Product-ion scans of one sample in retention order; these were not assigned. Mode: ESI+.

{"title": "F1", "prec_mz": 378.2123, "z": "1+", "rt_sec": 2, "mzs": [361.193, 360.267, 99.073, 157.124, 115.049, 111.110, 248.151, 101.124, 113.095, 343.259], "intensities": [100, 71, 60, 45, 28, 25, 24, 23, 22, 18]}

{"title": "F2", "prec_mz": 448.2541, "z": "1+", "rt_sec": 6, "mzs": [431.190, 413.158, 318.211, 430.374, 169.161, 115.122, 157.023, 99.041, 97.135, 123.037], "intensities": [100, 35, 29, 25, 25, 15, 12, 12, 11, 11]}

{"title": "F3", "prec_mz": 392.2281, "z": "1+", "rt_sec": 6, "mzs": [375.177, 374.263, 357.211, 157.071, 113.153, 99.122, 97.105, 115.054, 384.115, 123.161], "intensities": [100, 36, 35, 27, 23, 21, 16, 14, 12, 10]}

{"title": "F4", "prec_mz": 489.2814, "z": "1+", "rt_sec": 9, "mzs": [480.820, 472.309, 471.314, 454.280, 429.236, 359.263, 470.323, 401.240, 390.969, 415.266], "intensities": [100, 82, 68, 24, 17, 15, 14, 13, 12, 11]}

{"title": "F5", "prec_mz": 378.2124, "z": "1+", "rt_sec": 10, "mzs": [361.218, 360.155, 157.048, 99.054, 97.067, 141.105, 115.139, 248.183, 113.046, 101.136], "intensities": [100, 56, 50, 42, 33, 27, 27, 24, 24, 21]}

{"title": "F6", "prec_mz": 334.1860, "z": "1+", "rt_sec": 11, "mzs": [317.158, 316.302, 101.085, 115.108, 113.134, 169.109, 109.087, 99.092, 149.055, 299.187], "intensities": [100, 37, 30, 26, 23, 23, 22, 18, 18, 18]}

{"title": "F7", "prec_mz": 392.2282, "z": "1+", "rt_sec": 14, "mzs": [375.160, 392.231, 374.144, 357.059, 113.000, 99.020, 157.138, 97.049, 149.056, 341.272], "intensities": [100, 60, 51, 37, 29, 23, 22, 16, 13, 13]}

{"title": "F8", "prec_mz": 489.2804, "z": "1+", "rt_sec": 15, "mzs": [471.378, 472.291, 480.936, 359.225, 454.330, 429.118, 431.416, 401.296, 477.972, 415.275], "intensities": [100, 92, 91, 19, 19, 17, 14, 14, 13, 13]}

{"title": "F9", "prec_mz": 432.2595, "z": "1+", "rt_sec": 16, "mzs": [416.301, 415.329, 398.328, 303.215, 319.216, 397.382, 345.216, 373.305, 323.080, 389.244], "intensities": [100, 68, 12, 10, 8, 7, 6, 6, 6, 6]}

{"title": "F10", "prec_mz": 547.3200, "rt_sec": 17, "mzs": [529.448, 530.336, 417.246, 528.793, 512.301, 487.419, 459.316, 489.428, 449.245, 538.646], "intensities": [100, 81, 54, 36, 31, 29, 28, 28, 21, 21]}

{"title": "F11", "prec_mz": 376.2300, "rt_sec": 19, "mzs": [359.229, 157.053, 341.189, 99.079, 97.091, 299.085, 169.164, 111.119, 113.022, 141.157], "intensities": [100, 52, 36, 36, 11, 10, 7, 7, 6, 6]}

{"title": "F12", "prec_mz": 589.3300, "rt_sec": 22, "mzs": [571.316, 459.254, 572.318, 554.427, 529.414, 531.158, 491.139, 501.439, 469.240, 327.140], "intensities": [100, 86, 71, 37, 33, 32, 28, 23, 20, 19]}

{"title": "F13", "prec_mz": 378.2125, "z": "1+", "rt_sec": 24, "mzs": [361.124, 360.146, 99.053, 157.023, 115.038, 97.093, 113.134, 248.151, 123.097, 343.011], "intensities": [100, 65, 52, 48, 42, 37, 25, 25, 23, 23]}

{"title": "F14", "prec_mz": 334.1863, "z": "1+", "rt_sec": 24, "mzs": [317.139, 316.302, 101.068, 171.113, 169.073, 299.147, 97.084, 157.072, 115.136, 167.147], "intensities": [100, 40, 29, 24, 24, 23, 22, 18, 18, 16]}

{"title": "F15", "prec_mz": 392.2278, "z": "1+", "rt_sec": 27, "mzs": [375.142, 374.180, 357.318, 99.112, 113.142, 157.098, 97.090, 123.102, 332.001, 115.085], "intensities": [100, 66, 37, 31, 27, 24, 21, 15, 14, 12]}

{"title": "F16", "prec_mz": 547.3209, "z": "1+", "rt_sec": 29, "mzs": [530.304, 529.386, 417.198, 512.359, 528.710, 489.287, 503.333, 487.412, 449.236, 459.314], "intensities": [100, 89, 68, 51, 36, 27, 27, 27, 26, 19]}

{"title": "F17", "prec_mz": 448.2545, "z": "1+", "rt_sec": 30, "mzs": [431.197, 413.154, 448.258, 430.365, 318.103, 169.149, 156.982, 115.096, 99.013, 371.175], "intensities": [100, 32, 32, 29, 26, 20, 17, 16, 14, 14]}

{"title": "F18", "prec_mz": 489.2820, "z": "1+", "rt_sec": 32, "mzs": [480.795, 471.252, 472.253, 359.178, 401.175, 431.239, 454.324, 453.296, 445.223, 429.207], "intensities": [100, 67, 65, 18, 14, 14, 14, 12, 10, 9]}

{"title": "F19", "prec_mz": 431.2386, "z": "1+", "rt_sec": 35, "mzs": [415.271, 397.185, 414.430, 381.261, 99.055, 111.101, 113.112, 157.065, 355.284, 302.189], "intensities": [100, 14, 11, 4, 4, 3, 3, 3, 3, 3]}

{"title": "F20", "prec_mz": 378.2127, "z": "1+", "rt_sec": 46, "mzs": [361.212, 99.030, 360.267, 157.083, 115.084, 112.998, 123.133, 248.189, 111.060, 343.257], "intensities": [100, 67, 62, 45, 39, 29, 23, 22, 22, 20]}

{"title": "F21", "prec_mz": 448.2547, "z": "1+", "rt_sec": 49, "mzs": [431.239, 413.290, 318.216, 430.349, 169.072, 97.117, 115.134, 371.268, 157.030, 123.066], "intensities": [100, 36, 30, 30, 29, 13, 13, 12, 12, 12]}

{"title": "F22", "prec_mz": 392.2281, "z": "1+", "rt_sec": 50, "mzs": [375.170, 374.297, 357.069, 113.049, 99.059, 157.079, 97.009, 111.071, 115.111, 329.229], "intensities": [100, 49, 37, 22, 21, 20, 16, 14, 13, 11]}

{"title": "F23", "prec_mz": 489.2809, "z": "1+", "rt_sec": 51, "mzs": [480.887, 472.275, 471.273, 454.168, 359.270, 429.311, 401.254, 431.344, 391.208, 453.201], "intensities": [100, 70, 60, 24, 20, 13, 13, 11, 10, 10]}

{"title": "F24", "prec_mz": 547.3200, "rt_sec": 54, "mzs": [529.421, 530.290, 417.280, 512.408, 487.294, 489.306, 528.720, 449.266, 511.684, 536.469], "intensities": [100, 89, 71, 47, 43, 37, 33, 28, 25, 25]}

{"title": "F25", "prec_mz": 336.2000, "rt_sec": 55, "mzs": [97.065, 318.206, 123.081, 318.240, 222.148, 276.130, 162.128, 101.060, 164.109, 131.070], "intensities": [100, 78, 70, 57, 47, 46, 44, 42, 38, 38]}

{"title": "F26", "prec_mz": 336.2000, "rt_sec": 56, "mzs": [318.236, 319.162, 222.214, 115.106, 300.186, 97.104, 301.202, 274.311, 278.238, 248.193], "intensities": [100, 69, 17, 17, 14, 12, 12, 11, 11, 9]}

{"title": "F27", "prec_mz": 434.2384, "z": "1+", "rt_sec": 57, "mzs": [417.264, 399.239, 416.433, 157.080, 99.044, 415.456, 113.055, 374.320, 141.098, 357.230], "intensities": [100, 36, 34, 18, 15, 15, 11, 10, 9, 9]}

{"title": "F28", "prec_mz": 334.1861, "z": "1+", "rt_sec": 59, "mzs": [317.141, 316.249, 101.134, 169.145, 171.129, 97.072, 115.136, 157.080, 149.018, 99.110], "intensities": [100, 52, 32, 31, 28, 25, 23, 21, 20, 17]}

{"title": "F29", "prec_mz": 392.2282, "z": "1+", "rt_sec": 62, "mzs": [375.192, 374.391, 157.010, 357.218, 99.086, 113.131, 97.120, 115.060, 149.063, 262.185], "intensities": [100, 50, 29, 28, 22, 22, 18, 14, 11, 11]}

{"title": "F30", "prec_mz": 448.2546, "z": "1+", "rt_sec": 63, "mzs": [431.242, 413.319, 318.127, 169.100, 430.365, 115.061, 99.064, 123.133, 371.261, 97.108], "intensities": [100, 34, 32, 25, 22, 16, 14, 14, 13, 13]}

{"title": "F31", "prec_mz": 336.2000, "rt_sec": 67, "mzs": [318.244, 319.214, 300.322, 278.270, 101.121, 301.178, 276.187, 97.129, 164.080, 285.177], "intensities": [100, 59, 18, 18, 18, 12, 11, 10, 8, 7]}

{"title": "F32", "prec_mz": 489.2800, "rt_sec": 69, "mzs": [480.742, 472.356, 471.329, 429.167, 401.154, 454.294, 359.162, 431.327, 445.227, 453.247], "intensities": [100, 85, 78, 21, 17, 17, 17, 14, 12, 10]}

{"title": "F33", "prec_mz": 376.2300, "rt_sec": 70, "mzs": [359.228, 157.021, 341.134, 99.071, 358.415, 299.191, 113.043, 169.078, 101.138, 115.083], "intensities": [100, 53, 44, 38, 25, 9, 9, 6, 6, 6]}

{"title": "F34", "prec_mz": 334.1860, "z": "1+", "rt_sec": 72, "mzs": [317.150, 316.193, 97.064, 101.124, 171.126, 169.140, 299.206, 115.143, 113.100, 215.171], "intensities": [100, 49, 30, 23, 21, 18, 18, 17, 17, 13]}

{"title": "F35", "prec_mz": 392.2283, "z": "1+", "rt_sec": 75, "mzs": [375.145, 374.158, 99.044, 157.022, 357.180, 113.145, 115.039, 262.217, 329.245, 123.102], "intensities": [100, 68, 35, 33, 33, 26, 21, 15, 14, 14]}

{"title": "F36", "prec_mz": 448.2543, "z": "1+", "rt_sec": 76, "mzs": [431.238, 430.453, 413.275, 318.226, 169.087, 99.034, 113.031, 115.037, 157.040, 123.028], "intensities": [100, 40, 35, 30, 26, 18, 17, 16, 15, 15]}

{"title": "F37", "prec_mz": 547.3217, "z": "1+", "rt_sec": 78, "mzs": [529.417, 530.324, 417.243, 512.335, 487.331, 528.598, 511.466, 470.176, 449.189, 503.246], "intensities": [100, 68, 41, 38, 23, 22, 20, 18, 17, 17]}

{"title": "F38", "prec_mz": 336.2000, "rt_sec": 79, "mzs": [318.215, 97.064, 115.076, 123.080, 276.130, 204.139, 101.059, 318.181, 121.087, 274.290], "intensities": [100, 64, 58, 57, 51, 48, 46, 39, 35, 34]}

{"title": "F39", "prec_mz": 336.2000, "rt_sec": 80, "mzs": [336.198, 318.232, 319.199, 97.007, 300.164, 248.309, 115.127, 276.266, 222.156, 113.135], "intensities": [100, 54, 30, 12, 8, 7, 7, 7, 6, 5]}

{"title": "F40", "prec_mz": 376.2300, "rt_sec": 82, "mzs": [359.176, 157.017, 99.033, 341.171, 358.413, 299.136, 97.055, 113.106, 123.146, 141.061], "intensities": [100, 50, 34, 33, 23, 10, 9, 9, 9, 7]}

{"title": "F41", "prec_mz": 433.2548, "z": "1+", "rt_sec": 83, "mzs": [416.242, 415.240, 398.325, 373.198, 387.392, 320.986, 397.298, 345.273, 375.286, 303.271], "intensities": [100, 83, 15, 13, 11, 11, 10, 10, 10, 9]}

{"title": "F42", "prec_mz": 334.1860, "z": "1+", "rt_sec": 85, "mzs": [317.140, 316.306, 171.172, 169.180, 101.119, 157.050, 149.092, 109.092, 113.086, 123.127], "intensities": [100, 36, 35, 30, 26, 21, 19, 19, 16, 14]}

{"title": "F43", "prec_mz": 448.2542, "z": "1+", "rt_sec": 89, "mzs": [431.241, 413.224, 318.213, 169.094, 430.477, 157.043, 123.065, 115.036, 97.091, 99.064], "intensities": [100, 37, 33, 31, 28, 17, 17, 17, 15, 15]}

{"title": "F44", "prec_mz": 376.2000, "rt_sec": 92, "mzs": [359.128, 157.039, 341.171, 99.023, 358.306, 113.085, 299.080, 97.101, 115.057, 169.125], "intensities": [100, 49, 42, 32, 22, 8, 8, 8, 8, 7]}

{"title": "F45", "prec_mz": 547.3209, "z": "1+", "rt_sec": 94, "mzs": [529.187, 530.346, 417.215, 512.275, 487.164, 489.398, 503.257, 459.462, 473.272, 511.330], "intensities": [100, 67, 37, 37, 25, 22, 21, 15, 13, 12]}

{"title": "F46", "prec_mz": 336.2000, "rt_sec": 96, "mzs": [336.202, 318.234, 319.145, 301.246, 278.248, 285.184, 115.101, 131.084, 222.229, 300.363], "intensities": [100, 63, 39, 9, 8, 8, 7, 7, 6, 6]}

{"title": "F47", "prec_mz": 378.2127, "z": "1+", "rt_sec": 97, "mzs": [361.144, 360.156, 157.164, 99.050, 248.140, 115.064, 123.100, 111.018, 113.128, 141.081], "intensities": [100, 76, 61, 51, 48, 44, 35, 31, 30, 29]}

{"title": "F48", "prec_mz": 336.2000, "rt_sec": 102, "mzs": [318.193, 319.168, 301.180, 115.096, 123.093, 276.281, 101.128, 278.270, 97.095, 285.270], "intensities": [100, 47, 17, 12, 12, 12, 11, 11, 9, 9]}

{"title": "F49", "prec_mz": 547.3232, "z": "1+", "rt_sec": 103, "mzs": [529.273, 530.403, 417.301, 487.224, 512.283, 489.237, 449.111, 503.240, 470.471, 459.305], "intensities": [100, 71, 50, 32, 26, 21, 17, 15, 14, 14]}

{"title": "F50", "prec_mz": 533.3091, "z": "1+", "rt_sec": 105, "mzs": [524.821, 515.307, 516.320, 473.275, 403.348, 498.333, 475.237, 435.217, 445.316, 343.214], "intensities": [100, 96, 63, 46, 35, 32, 22, 18, 14, 14]}

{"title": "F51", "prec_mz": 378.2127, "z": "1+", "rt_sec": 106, "mzs": [361.145, 360.210, 157.126, 99.109, 115.029, 343.059, 101.059, 123.072, 112.982, 248.237], "intensities": [100, 96, 69, 68, 38, 37, 33, 31, 29, 24]}

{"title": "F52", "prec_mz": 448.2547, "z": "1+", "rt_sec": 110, "mzs": [431.234, 430.459, 318.206, 413.236, 169.099, 97.062, 371.189, 99.029, 123.141, 157.093], "intensities": [100, 37, 35, 30, 25, 14, 14, 14, 14, 13]}

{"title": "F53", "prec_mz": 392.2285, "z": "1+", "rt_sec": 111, "mzs": [375.198, 374.234, 357.201, 113.066, 157.130, 97.079, 99.071, 115.114, 329.134, 169.055], "intensities": [100, 47, 33, 24, 18, 18, 16, 13, 11, 10]}

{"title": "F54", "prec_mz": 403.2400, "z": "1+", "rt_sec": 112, "mzs": [403.234, 385.286, 386.190, 329.338, 343.148, 283.274, 357.243, 367.338, 368.276, 384.320], "intensities": [100, 67, 65, 20, 18, 16, 14, 10, 10, 9]}

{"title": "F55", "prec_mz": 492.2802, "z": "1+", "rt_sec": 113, "mzs": [475.268, 492.277, 474.416, 457.335, 362.349, 432.301, 122.996, 113.080, 157.077, 456.688], "intensities": [100, 97, 85, 37, 36, 36, 19, 18, 17, 12]}

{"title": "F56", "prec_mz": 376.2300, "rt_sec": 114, "mzs": [359.150, 157.045, 341.187, 99.029, 358.319, 97.129, 113.012, 169.102, 115.017, 123.119], "intensities": [100, 47, 38, 34, 20, 10, 9, 8, 7, 7]}

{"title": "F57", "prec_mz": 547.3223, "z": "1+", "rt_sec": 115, "mzs": [547.326, 529.429, 530.304, 417.270, 512.271, 487.215, 528.516, 459.238, 489.260, 449.258], "intensities": [100, 58, 40, 28, 27, 22, 12, 12, 12, 11]}

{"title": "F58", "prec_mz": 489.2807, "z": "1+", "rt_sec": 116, "mzs": [480.764, 472.232, 471.217, 454.325, 429.178, 401.268, 431.321, 359.280, 444.820, 283.137], "intensities": [100, 100, 96, 30, 25, 22, 17, 13, 13, 12]}

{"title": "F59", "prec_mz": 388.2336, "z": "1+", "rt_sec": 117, "mzs": [123.080, 113.061, 170.087, 123.915, 371.293, 232.913, 322.148, 315.773, 108.935, 296.779], "intensities": [100, 79, 62, 53, 52, 52, 52, 50, 50, 46]}

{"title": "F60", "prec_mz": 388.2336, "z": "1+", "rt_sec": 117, "mzs": [372.284, 371.277, 329.246, 353.358, 343.220, 331.212, 354.172, 347.187, 301.188, 345.409], "intensities": [100, 97, 17, 13, 12, 10, 9, 9, 8, 8]}

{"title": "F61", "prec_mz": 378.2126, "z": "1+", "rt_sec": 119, "mzs": [361.202, 360.207, 99.051, 115.144, 157.103, 97.089, 343.017, 101.121, 248.183, 111.091], "intensities": [100, 69, 61, 45, 44, 36, 32, 30, 28, 26]}

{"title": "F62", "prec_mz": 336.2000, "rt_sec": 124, "mzs": [318.236, 319.172, 301.312, 123.163, 97.083, 248.272, 290.270, 300.267, 131.095, 222.200], "intensities": [100, 41, 19, 13, 13, 9, 9, 8, 8, 8]}

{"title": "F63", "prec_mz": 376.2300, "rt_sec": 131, "mzs": [359.207, 157.094, 341.222, 99.067, 358.394, 376.231, 299.146, 113.096, 169.153, 111.074], "intensities": [100, 60, 43, 40, 32, 28, 11, 11, 9, 7]}

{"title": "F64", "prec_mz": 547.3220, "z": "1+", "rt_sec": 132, "mzs": [529.457, 530.320, 512.319, 487.290, 417.273, 528.715, 538.663, 459.302, 449.237, 511.264], "intensities": [100, 73, 35, 34, 33, 30, 23, 17, 17, 17]}

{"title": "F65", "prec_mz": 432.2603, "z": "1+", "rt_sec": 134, "mzs": [416.244, 415.274, 373.190, 398.317, 375.192, 397.414, 321.032, 387.331, 303.154, 356.350], "intensities": [100, 45, 8, 7, 7, 5, 5, 5, 4, 4]}

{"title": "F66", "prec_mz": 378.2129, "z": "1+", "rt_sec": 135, "mzs": [361.199, 378.215, 360.164, 99.073, 157.016, 115.070, 343.185, 141.021, 248.208, 97.124], "intensities": [100, 95, 72, 44, 41, 29, 29, 24, 20, 20]}

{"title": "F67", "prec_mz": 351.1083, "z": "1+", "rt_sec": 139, "mzs": [333.169, 315.254, 291.171, 305.165, 293.285, 123.136, 289.278, 251.174, 249.152, 334.247], "intensities": [100, 24, 19, 14, 13, 10, 9, 9, 9, 8]}

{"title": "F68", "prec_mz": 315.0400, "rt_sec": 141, "mzs": [315.037, 283.011, 219.040, 300.111, 255.113, 118.987, 287.140, 297.124, 269.128, 189.029], "intensities": [100, 11, 4, 3, 3, 2, 2, 2, 2, 1]}

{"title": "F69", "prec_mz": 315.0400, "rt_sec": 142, "mzs": [297.124, 283.038, 287.163, 255.158, 269.321, 298.194, 300.135, 279.179, 219.142, 181.185], "intensities": [100, 51, 34, 21, 14, 9, 8, 5, 5, 3]}

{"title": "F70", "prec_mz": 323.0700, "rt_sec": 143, "mzs": [127.016, 197.058, 227.068, 245.079, 97.005, 273.029, 196.045, 167.047, 195.042, 179.047], "intensities": [100, 64, 52, 46, 19, 16, 14, 11, 10, 8]}

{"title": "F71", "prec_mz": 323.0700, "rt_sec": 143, "mzs": [245.100, 291.055, 305.137, 227.094, 197.075, 273.049, 277.220, 263.156, 287.209, 265.139], "intensities": [100, 76, 66, 30, 23, 17, 4, 4, 3, 3]}

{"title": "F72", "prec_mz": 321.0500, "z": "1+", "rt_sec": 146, "mzs": [195.041, 303.180, 165.058, 279.118, 277.224, 285.251, 261.041, 209.055, 289.192, 275.224], "intensities": [100, 21, 5, 4, 4, 4, 3, 3, 3, 2]}

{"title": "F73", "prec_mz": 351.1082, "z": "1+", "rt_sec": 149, "mzs": [333.265, 305.242, 293.205, 123.130, 315.160, 319.212, 291.212, 163.128, 263.175, 237.143], "intensities": [100, 17, 17, 16, 9, 9, 8, 7, 6, 6]}

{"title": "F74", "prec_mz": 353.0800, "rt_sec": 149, "mzs": [227.068, 127.016, 197.058, 179.047, 101.060], "intensities": [100, 69, 20, 11, 3]}

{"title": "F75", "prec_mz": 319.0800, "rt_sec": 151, "mzs": [99.044, 205.084, 157.086, 97.064, 121.102, 301.219, 283.168, 98.917, 188.044], "intensities": [100, 56, 52, 40, 33, 30, 30, 26, 24]}

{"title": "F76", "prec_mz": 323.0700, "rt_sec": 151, "mzs": [127.016, 197.058, 227.068, 245.079, 209.079, 97.005, 273.029, 123.042, 196.045, 167.047], "intensities": [100, 62, 50, 45, 29, 21, 15, 12, 12, 11]}

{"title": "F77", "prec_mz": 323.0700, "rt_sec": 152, "mzs": [245.093, 291.047, 305.126, 227.075, 197.116, 209.091, 273.033, 263.125, 193.123, 265.251], "intensities": [100, 73, 58, 27, 22, 19, 16, 16, 10, 8]}

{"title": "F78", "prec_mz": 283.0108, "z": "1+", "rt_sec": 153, "mzs": [177.087, 133.065, 265.192, 89.094, 195.202, 209.148, 239.215, 223.114, 237.132, 225.128], "intensities": [100, 94, 71, 51, 23, 16, 16, 14, 13, 13]}

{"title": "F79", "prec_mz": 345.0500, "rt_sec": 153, "mzs": [345.048, 262.982, 104.992, 313.022, 249.050, 219.039, 148.998, 227.068, 180.978, 127.015], "intensities": [100, 23, 15, 8, 3, 3, 3, 2, 2, 1]}

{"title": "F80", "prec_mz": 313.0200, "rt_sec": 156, "mzs": [313.022, 190.084, 181.084, 168.102, 191.087, 183.063, 231.097, 124.112, 231.060, 235.034], "intensities": [100, 12, 3, 2, 1, 1, 1, 1, 1, 1]}

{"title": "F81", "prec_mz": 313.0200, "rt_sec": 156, "mzs": [190.073, 295.238, 181.057, 231.061, 255.109, 195.108, 183.075, 253.137, 225.116, 209.063], "intensities": [100, 86, 83, 51, 47, 36, 34, 28, 27, 26]}

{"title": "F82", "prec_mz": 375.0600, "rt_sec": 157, "mzs": [292.970, 343.091, 357.208, 315.066, 307.217, 331.172, 287.285, 358.196, 189.170, 269.161], "intensities": [100, 28, 27, 21, 11, 11, 9, 9, 8, 8]}

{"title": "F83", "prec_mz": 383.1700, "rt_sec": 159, "mzs": [301.118, 253.118, 365.157, 295.176, 323.166, 137.147, 123.029, 309.148, 251.087, 325.154], "intensities": [100, 90, 86, 78, 57, 51, 43, 31, 26, 25]}

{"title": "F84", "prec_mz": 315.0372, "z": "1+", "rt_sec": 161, "mzs": [283.018, 297.232, 233.114, 287.152, 227.016, 218.995, 255.112, 269.228, 211.045, 298.245], "intensities": [100, 24, 19, 9, 8, 7, 6, 6, 5, 5]}

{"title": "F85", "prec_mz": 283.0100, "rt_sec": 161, "mzs": [283.011, 209.079, 133.086, 195.100, 123.042, 104.992], "intensities": [100, 3, 1, 1, 1, 1]}

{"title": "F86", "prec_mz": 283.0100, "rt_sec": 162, "mzs": [209.075, 265.164, 177.174, 133.094, 195.208, 89.069, 225.117, 223.110, 123.054, 237.181], "intensities": [100, 93, 59, 56, 46, 31, 30, 28, 22, 17]}

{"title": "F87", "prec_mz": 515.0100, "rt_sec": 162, "mzs": [186.996, 268.999, 104.992, 268.917, 123.042, 181.084, 128.954, 195.100, 137.057, 197.079], "intensities": [100, 84, 25, 7, 5, 4, 3, 3, 2, 2]}

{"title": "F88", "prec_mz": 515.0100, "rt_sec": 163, "mzs": [432.995, 350.988, 269.064, 427.332, 385.225, 383.242, 455.199, 325.201, 497.281, 441.306], "intensities": [100, 11, 5, 4, 4, 3, 3, 2, 2, 2]}

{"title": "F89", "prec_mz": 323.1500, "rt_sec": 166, "mzs": [263.110, 305.182, 209.064, 223.045, 235.086, 193.080, 265.114, 291.023, 245.092, 123.026], "intensities": [100, 87, 74, 39, 38, 32, 31, 29, 28, 26]}

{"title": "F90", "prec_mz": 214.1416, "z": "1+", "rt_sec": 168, "mzs": [196.166, 197.131, 182.195, 185.225, 170.117, 154.164, 168.043, 178.199, 186.231, 140.117], "intensities": [100, 47, 34, 22, 18, 16, 8, 7, 7, 6]}

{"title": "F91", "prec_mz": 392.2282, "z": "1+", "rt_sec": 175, "mzs": [375.211, 374.326, 357.270, 113.100, 157.040, 123.010, 337.088, 329.281, 169.099, 341.237], "intensities": [100, 50, 39, 25, 21, 14, 13, 10, 10, 9]}

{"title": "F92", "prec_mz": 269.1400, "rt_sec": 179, "mzs": [269.143, 251.163, 233.242, 209.092, 123.089, 223.150, 181.053, 169.105, 211.136, 191.210], "intensities": [100, 58, 12, 11, 9, 8, 7, 5, 5, 4]}

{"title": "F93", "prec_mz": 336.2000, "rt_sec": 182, "mzs": [318.230, 319.180, 115.095, 301.218, 277.149, 276.177, 101.140, 300.315, 131.114, 123.118], "intensities": [100, 59, 18, 16, 16, 14, 13, 11, 10, 10]}

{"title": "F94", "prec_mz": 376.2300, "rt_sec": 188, "mzs": [359.217, 157.074, 341.206, 99.058, 358.438, 97.108, 113.027, 115.050, 299.224, 169.116], "intensities": [100, 48, 41, 38, 27, 10, 10, 8, 7, 7]}

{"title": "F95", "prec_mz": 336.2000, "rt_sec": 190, "mzs": [336.199, 318.228, 319.111, 277.118, 101.049, 115.103, 276.203, 97.116, 113.107, 123.111], "intensities": [100, 54, 32, 22, 13, 10, 8, 7, 7, 7]}

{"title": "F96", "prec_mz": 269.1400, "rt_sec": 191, "mzs": [251.154, 233.198, 209.138, 123.059, 223.148, 181.097, 237.152, 169.203, 211.193, 109.145], "intensities": [100, 22, 19, 14, 14, 11, 10, 9, 7, 7]}

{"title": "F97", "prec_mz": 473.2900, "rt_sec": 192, "mzs": [473.286, 373.197, 333.166, 125.096, 426.285, 123.042, 197.079, 137.057, 302.197, 417.223], "intensities": [100, 30, 8, 4, 3, 3, 3, 3, 2, 2]}

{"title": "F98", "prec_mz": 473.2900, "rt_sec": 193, "mzs": [373.212, 455.274, 456.335, 343.249, 333.173, 283.136, 426.344, 413.200, 302.278, 197.067], "intensities": [100, 38, 27, 21, 17, 13, 13, 10, 9, 9]}

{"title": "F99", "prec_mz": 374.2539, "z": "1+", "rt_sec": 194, "mzs": [374.254, 146.118, 113.060, 302.232], "intensities": [100, 70, 35, 1]}

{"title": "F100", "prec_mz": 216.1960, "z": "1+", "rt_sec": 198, "mzs": [216.194, 198.192, 100.100, 175.064, 158.077, 156.135], "intensities": [100, 18, 18, 2, 1, 1]}

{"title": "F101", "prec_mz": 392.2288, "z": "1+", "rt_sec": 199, "mzs": [375.188, 374.256, 357.167, 157.056, 113.018, 99.112, 115.151, 97.044, 123.125, 373.352], "intensities": [100, 55, 36, 24, 21, 20, 13, 12, 11, 11]}

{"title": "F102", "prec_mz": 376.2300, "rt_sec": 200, "mzs": [359.176, 157.031, 341.091, 376.226, 99.025, 358.247, 97.044, 209.091, 113.033, 299.132], "intensities": [100, 39, 36, 36, 26, 20, 10, 10, 10, 8]}

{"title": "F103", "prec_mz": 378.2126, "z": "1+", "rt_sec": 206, "mzs": [361.180, 360.260, 248.169, 157.044, 115.134, 99.090, 141.114, 101.106, 97.075, 113.082], "intensities": [100, 88, 51, 41, 41, 38, 37, 32, 32, 29]}

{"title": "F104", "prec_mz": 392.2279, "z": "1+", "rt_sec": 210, "mzs": [375.180, 374.280, 357.199, 113.070, 157.083, 99.029, 97.112, 356.256, 123.102, 171.057], "intensities": [100, 57, 35, 23, 23, 20, 14, 14, 13, 12]}

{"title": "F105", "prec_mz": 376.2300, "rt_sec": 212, "mzs": [359.147, 157.053, 341.145, 99.043, 358.388, 169.035, 97.035, 123.052, 111.135, 112.983], "intensities": [100, 53, 49, 36, 32, 10, 10, 8, 8, 7]}

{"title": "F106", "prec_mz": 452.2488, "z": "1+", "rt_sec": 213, "mzs": [452.248, 434.279, 396.149, 435.347, 113.036, 433.379, 388.239, 99.031, 395.069, 123.070], "intensities": [100, 72, 47, 43, 39, 38, 37, 33, 25, 21]}

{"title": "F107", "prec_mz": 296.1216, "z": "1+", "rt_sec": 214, "mzs": [278.201, 277.261, 279.217, 260.228, 253.243, 149.178, 259.200, 250.251, 254.197, 207.189], "intensities": [100, 82, 42, 14, 12, 11, 9, 8, 8, 7]}

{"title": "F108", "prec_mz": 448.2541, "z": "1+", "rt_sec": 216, "mzs": [431.252, 430.444, 318.231, 413.284, 169.084, 123.015, 99.088, 157.110, 115.058, 113.030], "intensities": [100, 33, 31, 29, 20, 16, 16, 14, 13, 13]}

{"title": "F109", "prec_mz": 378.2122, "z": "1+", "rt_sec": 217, "mzs": [361.174, 360.115, 99.070, 157.131, 97.047, 115.070, 113.142, 248.185, 141.036, 123.143], "intensities": [100, 86, 86, 77, 69, 68, 55, 52, 49, 42]}

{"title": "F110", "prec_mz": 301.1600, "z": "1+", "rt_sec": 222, "mzs": [240.232, 255.114, 283.207, 257.187, 265.153, 121.843, 283.169, 187.935, 131.043, 181.228], "intensities": [100, 17, 17, 14, 13, 12, 12, 12, 11, 11]}

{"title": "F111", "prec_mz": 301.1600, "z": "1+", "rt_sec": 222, "mzs": [283.190, 284.155, 255.169, 213.137, 243.245, 259.174, 273.138, 201.253, 241.228, 257.284], "intensities": [100, 41, 28, 23, 16, 14, 13, 12, 12, 11]}

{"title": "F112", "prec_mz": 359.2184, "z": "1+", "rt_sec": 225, "mzs": [341.246, 342.270, 313.241, 323.289, 255.184, 271.127, 299.280, 257.007, 331.384, 285.286], "intensities": [100, 37, 14, 14, 14, 13, 12, 11, 10, 9]}

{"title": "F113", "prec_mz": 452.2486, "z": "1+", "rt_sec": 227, "mzs": [434.267, 396.224, 388.222, 435.319, 433.484, 395.099, 99.039, 392.323, 157.131, 417.283], "intensities": [100, 55, 53, 44, 26, 24, 19, 18, 17, 15]}

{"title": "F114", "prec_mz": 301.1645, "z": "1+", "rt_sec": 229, "mzs": [283.196, 284.090, 255.203, 259.130, 241.249, 227.221, 209.137, 159.190, 213.017, 169.144], "intensities": [100, 26, 23, 18, 17, 13, 12, 12, 9, 9]}

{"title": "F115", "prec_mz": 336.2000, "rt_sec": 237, "mzs": [318.211, 123.081, 138.092, 222.151, 164.105, 204.137, 162.128, 318.172, 241.974, 309.943], "intensities": [100, 83, 49, 47, 46, 36, 35, 35, 33, 32]}

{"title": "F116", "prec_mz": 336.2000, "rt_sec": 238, "mzs": [318.207, 319.163, 222.193, 248.203, 113.149, 300.175, 301.248, 97.114, 278.311, 101.016], "intensities": [100, 49, 11, 10, 10, 10, 9, 9, 9, 8]}

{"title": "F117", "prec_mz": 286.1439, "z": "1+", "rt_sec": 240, "mzs": [286.146, 201.066, 269.193, 268.178, 267.173], "intensities": [100, 55, 3, 2, 1]}

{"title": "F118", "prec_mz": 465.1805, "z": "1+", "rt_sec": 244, "mzs": [433.203, 387.221, 409.130, 447.336, 331.178, 377.149, 433.841, 387.932, 409.816, 405.174], "intensities": [100, 64, 58, 4, 3, 3, 2, 2, 2, 1]}

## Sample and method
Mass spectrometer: LTQ Velos ETD
Run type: pooled QC
Method: LC-MS/MS lipidomics positive mode
Title: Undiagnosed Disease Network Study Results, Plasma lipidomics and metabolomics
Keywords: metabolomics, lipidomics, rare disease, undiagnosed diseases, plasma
